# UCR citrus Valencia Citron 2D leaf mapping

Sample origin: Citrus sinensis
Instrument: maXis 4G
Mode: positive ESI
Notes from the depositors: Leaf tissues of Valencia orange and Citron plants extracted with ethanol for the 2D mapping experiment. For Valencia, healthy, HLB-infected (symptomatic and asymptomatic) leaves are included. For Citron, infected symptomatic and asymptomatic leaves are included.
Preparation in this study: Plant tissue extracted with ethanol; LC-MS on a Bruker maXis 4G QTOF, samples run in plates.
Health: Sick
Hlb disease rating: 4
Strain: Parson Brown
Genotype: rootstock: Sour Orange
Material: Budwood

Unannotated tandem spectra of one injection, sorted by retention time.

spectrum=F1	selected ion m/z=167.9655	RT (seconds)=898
        mass    Intensity
     84.9602          100
    102.9695           11
    113.9652           11
    122.9656            9
    125.9867           12
    126.9664           12
    128.9661           10
    130.0060           34
    142.9642           17
    148.0175           14

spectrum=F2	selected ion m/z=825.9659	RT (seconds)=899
        mass    Intensity
    263.9016           15
    299.9077            9
    335.8982           12
    354.9219           11
    581.9280           10
    582.9362           17
    693.9396           10
    759.8937           11
    793.8070           12
    825.9635          100

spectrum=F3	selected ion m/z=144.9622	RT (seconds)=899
        mass    Intensity
     84.9593           60
     99.9532           15
    102.9698           20
    106.9911           17
    114.9713           17
    120.0218           16
    121.9665           48
    122.0201          100
    130.0105           24
    136.9530           12

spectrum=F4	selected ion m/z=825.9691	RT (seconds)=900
        mass    Intensity
    263.9027           21
    357.9173           43
    561.9306           17
    670.9477           17
    693.9548           19
    717.2827           21
    759.6663           18
    764.9113           18
    824.0413           17
    825.9686          100

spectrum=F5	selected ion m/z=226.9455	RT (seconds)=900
        mass    Intensity
    114.9704           29
    128.9482           24
    141.9595           15
    144.0541           14
    145.9283           22
    163.9384          100
    181.9509           65
    184.9652           40
    186.9551           62
    204.9679           24

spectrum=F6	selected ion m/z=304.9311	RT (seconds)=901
        mass    Intensity
    113.8717           21
    177.8672           21
    180.8864           38
    197.8907           21
    226.8965           36
    227.8885           35
    253.8810           98
    263.9034          100
    276.9005           38
    281.9121           28

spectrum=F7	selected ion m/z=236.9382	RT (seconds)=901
        mass    Intensity
    107.0866           14
    168.9235           17
    169.9271           47
    169.9904           17
    186.9386           40
    195.9075           18
    204.9465           59
    213.9208          100
    219.9099           16
    231.9314           27
